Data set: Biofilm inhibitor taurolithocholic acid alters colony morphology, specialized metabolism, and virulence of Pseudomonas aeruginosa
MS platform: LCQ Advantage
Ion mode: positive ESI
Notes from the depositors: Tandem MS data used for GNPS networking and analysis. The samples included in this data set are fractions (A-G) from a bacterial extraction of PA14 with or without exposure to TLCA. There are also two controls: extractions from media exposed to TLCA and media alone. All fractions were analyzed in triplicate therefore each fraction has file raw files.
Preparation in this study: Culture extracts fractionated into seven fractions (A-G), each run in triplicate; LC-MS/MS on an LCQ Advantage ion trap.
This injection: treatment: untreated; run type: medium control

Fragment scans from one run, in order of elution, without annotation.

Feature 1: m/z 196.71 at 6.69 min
107.74 (3), 133.62 (3), 148.68 (5), 153.02 (3), 163.71 (100), 164.79 (10), 167.16 (4), 168.89 (2), 178.68 (8), 180.62 (20), 181.43 (44), 182.70 (4), 183.63 (2)

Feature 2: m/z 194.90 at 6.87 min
130.58 (14), 132.67 (14), 134.93 (19), 161.66 (39), 162.70 (100), 165.62 (25), 176.12 (54), 177.04 (18), 178.40 (14), 179.71 (30), 180.63 (68)

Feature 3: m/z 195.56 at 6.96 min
88.82 (31), 132.54 (10), 148.89 (47), 162.47 (57), 163.61 (100), 174.98 (3), 178.92 (16), 180.58 (19), 181.59 (73), 195.17 (39)

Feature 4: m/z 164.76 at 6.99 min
89.82 (10), 92.77 (4), 105.26 (29), 117.62 (10), 119.71 (63), 120.90 (6), 122.56 (3), 131.45 (16), 132.72 (66), 133.63 (57), 134.55 (10), 146.63 (24), 148.46 (7), 149.69 (100), 150.56 (47)

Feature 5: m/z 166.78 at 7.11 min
94.93 (12), 104.92 (5), 120.06 (32), 120.92 (24), 130.74 (8), 133.25 (18), 134.66 (48), 135.47 (13), 137.03 (24), 138.65 (12), 148.65 (17), 149.95 (2), 151.59 (9), 152.46 (100)

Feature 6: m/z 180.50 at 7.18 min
104.51 (6), 123.03 (7), 138.85 (5), 147.74 (37), 149.62 (27), 161.82 (5), 162.83 (100), 165.52 (5)

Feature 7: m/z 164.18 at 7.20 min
100.59 (6), 104.84 (21), 105.68 (8), 117.83 (17), 120.90 (3), 131.72 (39), 132.65 (21), 133.61 (78), 134.81 (10), 146.21 (12), 149.82 (100)

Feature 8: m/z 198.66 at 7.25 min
70.76 (16), 81.05 (12), 110.92 (38), 122.79 (5), 156.63 (8), 162.61 (22), 165.26 (28), 166.15 (7), 166.76 (59), 180.88 (100), 182.51 (20), 184.51 (15)

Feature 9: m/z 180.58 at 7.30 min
78.95 (5), 104.93 (20), 122.92 (34), 147.61 (2), 148.78 (18), 149.60 (8), 151.75 (5), 162.73 (100), 165.76 (13), 166.54 (5), 178.39 (17)

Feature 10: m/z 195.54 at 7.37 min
121.98 (4), 132.82 (13), 137.94 (10), 150.58 (4), 151.52 (8), 153.10 (4), 161.64 (8), 162.69 (81), 163.66 (100), 166.55 (34), 176.81 (13), 179.04 (7), 180.77 (36), 181.62 (30), 184.98 (23), 195.14 (13)

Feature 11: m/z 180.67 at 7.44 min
84.79 (5), 110.81 (7), 120.91 (6), 122.10 (3), 122.83 (43), 148.38 (4), 149.44 (11), 153.76 (3), 162.80 (100), 163.83 (5), 165.48 (5), 166.79 (6)

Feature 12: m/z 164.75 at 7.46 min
72.77 (5), 102.74 (5), 104.97 (17), 106.44 (6), 107.65 (1), 117.53 (3), 119.58 (19), 121.81 (7), 131.57 (32), 132.59 (100), 133.72 (49), 137.15 (5), 145.64 (6), 146.65 (22), 149.55 (34), 150.62 (24), 164.61 (22)

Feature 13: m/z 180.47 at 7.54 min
94.98 (13), 105.10 (23), 120.87 (25), 122.87 (9), 135.52 (12), 140.63 (8), 148.53 (12), 149.42 (19), 152.45 (3), 158.57 (20), 162.74 (100), 166.24 (20)

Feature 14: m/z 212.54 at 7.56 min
90.88 (38), 134.42 (22), 140.58 (3), 148.67 (13), 150.13 (37), 152.92 (35), 166.63 (10), 168.93 (5), 181.60 (9), 193.95 (18), 194.80 (100)

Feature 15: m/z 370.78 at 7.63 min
128.64 (60), 146.28 (35), 229.64 (26), 239.44 (22), 310.58 (30), 326.18 (5), 352.70 (80), 354.89 (100)

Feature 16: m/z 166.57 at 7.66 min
71.85 (19), 104.99 (8), 106.12 (17), 117.81 (12), 119.86 (40), 121.06 (22), 134.60 (47), 138.25 (9), 148.92 (100), 150.44 (9), 151.70 (39), 152.62 (37), 156.44 (16)

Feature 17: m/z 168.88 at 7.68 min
98.78 (4), 106.45 (24), 108.85 (10), 132.94 (21), 136.80 (20), 146.41 (7), 149.77 (35), 150.70 (100), 151.86 (8), 154.44 (14)

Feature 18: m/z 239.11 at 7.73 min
138.85 (4), 142.93 (2), 147.70 (4), 162.86 (100), 178.90 (3), 182.08 (3), 193.80 (11), 210.78 (11), 220.77 (28), 230.98 (4)

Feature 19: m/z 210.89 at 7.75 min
82.48 (10), 148.93 (100), 164.91 (11), 174.89 (7), 178.41 (29), 192.76 (49)

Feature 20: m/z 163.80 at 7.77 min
88.83 (52), 100.47 (21), 104.80 (13), 105.98 (41), 106.65 (6), 116.84 (52), 117.69 (14), 118.69 (8), 119.67 (10), 126.73 (17), 130.86 (5), 131.74 (24), 133.59 (27), 134.64 (28), 141.14 (44), 145.11 (6), 148.50 (12), 149.75 (100), 163.55 (36)

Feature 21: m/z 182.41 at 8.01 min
105.97 (28), 123.05 (20), 125.46 (12), 134.56 (8), 136.69 (11), 149.52 (90), 154.73 (23), 164.49 (43), 167.70 (100), 182.69 (10)

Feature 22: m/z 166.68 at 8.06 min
74.73 (10), 97.04 (8), 104.72 (40), 106.93 (8), 119.93 (42), 122.77 (4), 132.65 (7), 133.50 (6), 134.74 (37), 148.61 (100), 151.38 (4), 152.59 (80)

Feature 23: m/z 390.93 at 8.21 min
112.60 (2), 148.39 (2), 149.03 (100), 166.74 (44), 203.32 (2), 260.52 (10), 270.18 (2), 278.66 (71), 310.35 (5), 349.51 (2), 374.03 (1)

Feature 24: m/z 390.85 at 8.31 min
112.50 (3), 121.43 (1), 123.47 (2), 148.96 (100), 149.59 (3), 162.92 (3), 166.70 (57), 182.58 (1), 258.75 (1), 259.68 (2), 260.55 (22), 278.72 (70), 390.76 (2)

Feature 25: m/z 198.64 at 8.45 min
80.90 (9), 97.26 (10), 111.00 (44), 120.99 (10), 140.94 (4), 152.67 (5), 156.63 (17), 159.86 (22), 163.00 (26), 165.55 (9), 166.56 (40), 170.56 (9), 179.88 (6), 180.73 (100), 184.66 (6), 198.83 (40)

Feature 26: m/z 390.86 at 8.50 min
112.77 (5), 149.00 (100), 164.32 (3), 166.16 (1), 166.77 (41), 259.67 (3), 260.54 (15), 278.12 (5), 278.74 (66), 376.54 (2), 386.21 (1)

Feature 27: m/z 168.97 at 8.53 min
95.00 (4), 97.86 (11), 106.00 (4), 106.75 (11), 108.67 (6), 122.72 (36), 132.98 (24), 136.79 (12), 149.91 (100), 150.91 (94), 169.16 (12)

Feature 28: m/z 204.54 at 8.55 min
104.81 (39), 148.09 (75), 150.90 (9), 171.98 (19), 172.75 (17), 177.00 (28), 177.72 (10), 178.37 (79), 186.84 (100), 188.12 (5), 204.61 (32)

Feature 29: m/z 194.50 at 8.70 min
69.94 (7), 135.02 (11), 145.96 (3), 148.81 (9), 161.76 (100), 176.48 (14), 179.31 (28), 194.37 (6)

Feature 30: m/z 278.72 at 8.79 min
148.83 (62), 164.47 (15), 166.83 (15), 204.41 (100), 232.87 (9), 234.88 (5), 249.84 (14), 262.57 (12), 263.45 (4), 264.48 (23), 268.35 (6)

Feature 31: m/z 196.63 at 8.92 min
159.91 (6), 161.78 (7), 163.74 (100), 164.69 (6), 178.83 (8), 179.81 (7), 181.43 (53), 182.49 (5), 185.57 (3)

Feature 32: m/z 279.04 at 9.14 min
135.89 (13), 149.11 (64), 166.71 (17), 188.26 (8), 203.18 (5), 204.56 (100), 248.53 (8), 264.00 (17), 269.41 (5), 279.29 (9)

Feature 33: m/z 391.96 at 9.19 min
112.57 (2), 148.28 (3), 148.97 (100), 150.15 (4), 152.85 (1), 163.10 (2), 166.81 (60), 167.77 (4), 180.54 (3), 258.50 (1), 259.16 (1), 260.40 (15), 261.22 (3), 274.69 (1), 278.11 (3), 278.79 (51), 279.71 (9), 363.25 (1)

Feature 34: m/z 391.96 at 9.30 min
112.08 (1), 112.80 (3), 149.00 (100), 149.97 (7), 166.76 (47), 167.73 (3), 258.87 (1), 259.82 (6), 260.52 (9), 261.46 (1), 278.15 (12), 278.77 (61), 279.74 (8)

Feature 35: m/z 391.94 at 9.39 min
111.48 (2), 112.58 (4), 120.98 (2), 149.05 (100), 150.02 (6), 166.74 (50), 258.86 (4), 260.45 (23), 261.47 (4), 264.18 (3), 278.68 (77), 279.72 (11), 344.45 (1), 355.31 (2), 369.34 (2)

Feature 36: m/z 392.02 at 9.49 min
111.82 (2), 112.67 (4), 148.98 (100), 150.00 (5), 164.11 (1), 166.77 (64), 167.77 (4), 180.69 (2), 257.71 (2), 259.64 (4), 260.58 (16), 261.58 (2), 278.76 (74), 279.73 (6), 306.21 (1), 320.23 (1), 346.00 (2), 360.33 (2), 388.73 (1)

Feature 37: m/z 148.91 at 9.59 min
102.00 (2), 104.92 (8), 106.90 (3), 116.51 (100), 129.88 (12), 130.76 (5), 134.52 (19)

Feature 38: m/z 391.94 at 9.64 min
112.58 (4), 149.00 (100), 150.08 (3), 163.70 (1), 166.05 (3), 166.75 (42), 167.76 (2), 258.99 (3), 260.09 (15), 260.72 (14), 261.80 (1), 278.06 (2), 278.76 (56), 279.79 (8), 355.86 (1)

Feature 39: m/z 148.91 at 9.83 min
69.86 (3), 101.89 (2), 102.78 (6), 104.94 (10), 115.80 (9), 116.69 (100), 119.84 (14), 120.66 (1), 129.99 (4), 131.10 (12), 134.60 (18)

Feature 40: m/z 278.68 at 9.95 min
148.87 (50), 149.48 (5), 166.54 (4), 199.67 (20), 204.76 (100), 210.68 (8), 214.79 (5), 246.98 (7), 249.88 (7), 261.04 (14), 264.56 (7), 266.57 (4), 278.44 (6)

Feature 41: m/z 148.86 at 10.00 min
83.82 (37), 92.91 (3), 100.69 (16), 102.11 (7), 102.74 (8), 116.74 (100), 129.92 (11), 130.82 (21), 134.47 (45), 137.59 (16)

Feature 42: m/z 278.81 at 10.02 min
147.85 (8), 149.03 (100), 166.83 (4), 177.78 (6), 190.90 (9), 197.86 (12), 204.45 (77), 205.44 (6), 214.82 (13), 234.59 (9), 249.87 (26), 259.95 (21), 264.14 (12), 265.57 (10), 269.24 (16)

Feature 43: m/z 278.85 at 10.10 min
149.02 (95), 166.60 (3), 204.43 (100), 236.19 (3), 259.71 (15), 263.56 (22), 264.30 (22), 278.80 (14)

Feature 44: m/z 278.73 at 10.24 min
149.33 (50), 150.28 (5), 202.10 (16), 204.70 (100), 225.18 (8), 232.82 (10), 249.69 (12), 260.42 (4), 263.63 (11), 264.66 (20)

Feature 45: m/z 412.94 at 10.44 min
211.24 (8), 243.41 (24), 300.90 (82), 321.62 (8), 359.59 (9), 366.84 (2), 412.84 (100)

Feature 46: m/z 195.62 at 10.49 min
94.98 (17), 123.65 (15), 132.86 (25), 140.61 (11), 147.75 (18), 148.58 (24), 161.96 (8), 163.17 (72), 163.77 (100), 166.85 (8), 170.22 (8), 172.50 (17), 176.89 (38), 177.76 (5), 180.20 (56), 181.41 (71)

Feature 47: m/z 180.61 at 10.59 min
96.81 (7), 104.71 (15), 119.67 (21), 122.98 (23), 134.80 (4), 146.69 (4), 148.88 (14), 151.62 (13), 152.70 (5), 162.90 (100), 165.75 (23), 166.65 (9), 180.44 (15)

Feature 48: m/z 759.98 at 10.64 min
265.00 (14), 266.08 (12), 268.92 (44), 280.96 (38), 281.93 (19), 282.90 (22), 297.61 (15), 298.41 (27), 299.53 (100), 300.56 (50), 325.23 (20), 356.64 (14), 357.99 (32), 359.71 (42), 416.91 (8), 429.04 (22), 502.77 (30), 503.75 (13), 504.75 (37), 589.04 (60), 640.76 (53), 699.11 (55)

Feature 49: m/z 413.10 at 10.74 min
146.82 (10), 249.62 (5), 300.89 (56), 301.89 (4), 333.65 (3), 366.72 (2), 383.43 (3), 389.27 (8), 398.24 (18), 413.17 (100)

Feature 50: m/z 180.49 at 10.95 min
95.01 (10), 105.06 (10), 105.76 (15), 117.85 (16), 119.68 (2), 122.79 (11), 134.90 (5), 148.85 (4), 162.79 (100)

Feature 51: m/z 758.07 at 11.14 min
249.06 (15), 265.03 (31), 266.69 (19), 275.89 (13), 280.73 (26), 298.41 (100), 312.26 (12), 325.38 (15), 342.78 (23), 344.03 (13), 357.86 (45), 358.53 (71), 372.53 (32), 386.31 (24), 428.95 (30), 459.67 (32), 502.79 (80), 521.00 (20), 534.21 (21), 587.82 (13), 711.07 (34), 712.14 (27)

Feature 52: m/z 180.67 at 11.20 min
104.83 (22), 120.73 (17), 122.94 (34), 135.03 (7), 148.80 (13), 149.46 (10), 162.68 (100), 163.63 (7), 165.85 (15)

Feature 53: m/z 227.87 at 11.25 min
84.76 (3), 107.78 (2), 112.76 (2), 156.78 (9), 180.66 (4), 182.04 (7), 191.08 (7), 208.82 (18), 209.89 (13), 210.80 (100), 212.85 (20), 228.00 (9)

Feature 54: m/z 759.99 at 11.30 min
266.65 (15), 267.51 (20), 280.89 (32), 283.73 (20), 296.22 (9), 297.96 (11), 298.68 (100), 299.62 (32), 300.44 (14), 313.43 (9), 324.90 (9), 326.07 (11), 342.91 (16), 344.08 (13), 358.60 (38), 359.93 (27), 414.86 (15), 416.17 (14), 428.76 (17), 430.02 (16), 502.33 (17), 531.02 (15)

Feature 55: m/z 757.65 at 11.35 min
238.88 (12), 266.72 (9), 280.88 (37), 282.52 (45), 296.85 (16), 297.83 (37), 298.64 (100), 312.87 (15), 340.96 (3), 342.29 (5), 344.68 (9), 355.06 (3), 357.05 (14), 370.75 (9), 372.74 (4), 385.93 (10), 414.69 (5), 428.87 (70), 502.91 (23), 691.41 (13), 720.55 (30)

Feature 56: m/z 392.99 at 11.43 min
110.57 (4), 112.74 (8), 113.71 (4), 148.99 (100), 150.06 (72), 150.89 (3), 166.77 (17), 181.52 (5), 257.16 (4), 260.50 (10), 261.50 (10), 262.35 (5), 263.48 (10), 278.73 (59), 279.76 (57), 347.13 (6), 360.68 (2), 361.68 (3), 375.70 (4), 377.65 (3), 378.80 (4), 392.89 (5)

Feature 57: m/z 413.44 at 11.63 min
300.85 (32), 301.84 (15), 344.67 (3), 349.93 (5), 382.30 (6), 383.67 (9), 394.44 (7), 413.06 (100)

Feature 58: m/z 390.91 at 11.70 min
111.95 (2), 112.65 (2), 121.04 (3), 148.09 (2), 148.99 (100), 162.78 (2), 166.66 (43), 180.78 (1), 250.82 (1), 260.48 (15), 278.07 (4), 278.79 (79), 354.27 (1), 369.32 (2), 379.47 (2)

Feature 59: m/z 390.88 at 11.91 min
112.49 (4), 148.98 (100), 150.52 (1), 162.94 (1), 166.67 (37), 260.37 (11), 277.99 (6), 278.79 (54), 376.24 (1)

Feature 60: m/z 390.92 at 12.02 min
112.37 (7), 149.00 (100), 162.82 (2), 165.94 (2), 166.76 (58), 224.56 (2), 258.18 (1), 259.43 (4), 260.57 (11), 278.68 (64), 372.21 (2), 375.69 (1)
